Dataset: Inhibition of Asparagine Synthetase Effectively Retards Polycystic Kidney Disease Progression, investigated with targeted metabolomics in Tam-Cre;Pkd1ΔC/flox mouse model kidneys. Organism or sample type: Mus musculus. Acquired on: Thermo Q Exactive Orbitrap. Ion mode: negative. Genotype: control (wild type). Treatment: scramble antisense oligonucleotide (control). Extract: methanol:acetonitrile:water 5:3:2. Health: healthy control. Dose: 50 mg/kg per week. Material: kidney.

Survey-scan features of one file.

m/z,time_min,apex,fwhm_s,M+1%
739.941,2.24,3.4e5,4,-
835.532,2.24,3.2e5,8,-
917.427,2.24,2.9e5,2,47
97.328,2.24,1.7e5,2,-
96.391,2.24,1.3e5,2,-
501.220,2.24,1.2e5,8,-
722.513,2.24,1.2e5,9,-
594.376,2.24,1.1e5,1,-
522.390,2.24,7.4e4,3,-
597.021,2.24,4.8e5,1,-
611.037,2.24,2.8e5,1,-
770.453,2.24,2.1e5,6,-
183.139,2.24,1.5e5,5,-
613.559,2.24,6.2e4,2,-
407.265,2.25,5.7e5,22,-
763.445,2.25,3.7e5,3,-
240.063,2.25,3.2e5,5,-
743.194,2.25,3.0e5,5,-
81.020,2.25,2.7e5,5,-
855.503,2.25,2.2e5,2,48
316.075,2.25,2.1e5,2,-
297.280,2.25,1.8e5,7,-
269.118,2.25,1.7e5,1,-
774.538,2.25,1.7e5,4,-
756.944,2.25,1.7e5,5,-
455.267,2.25,1.6e5,6,-
378.301,2.25,1.4e5,12,-
308.198,2.25,9.8e4,6,-
99.926,2.25,3.9e5,2,-
224.028,2.25,2.5e5,5,-
225.025,2.25,1.7e5,5,-
738.508,2.25,1.6e5,7,60
836.539,2.25,1.2e5,8,-
534.354,2.25,1.2e5,2,-
745.192,2.25,1.2e5,5,-
812.536,2.25,1.1e5,8,-
344.175,2.25,1.0e5,2,-
134.047,2.25,9.2e4,2,-
786.528,2.25,9.0e4,2,-
81.131,2.25,8.8e4,5,-
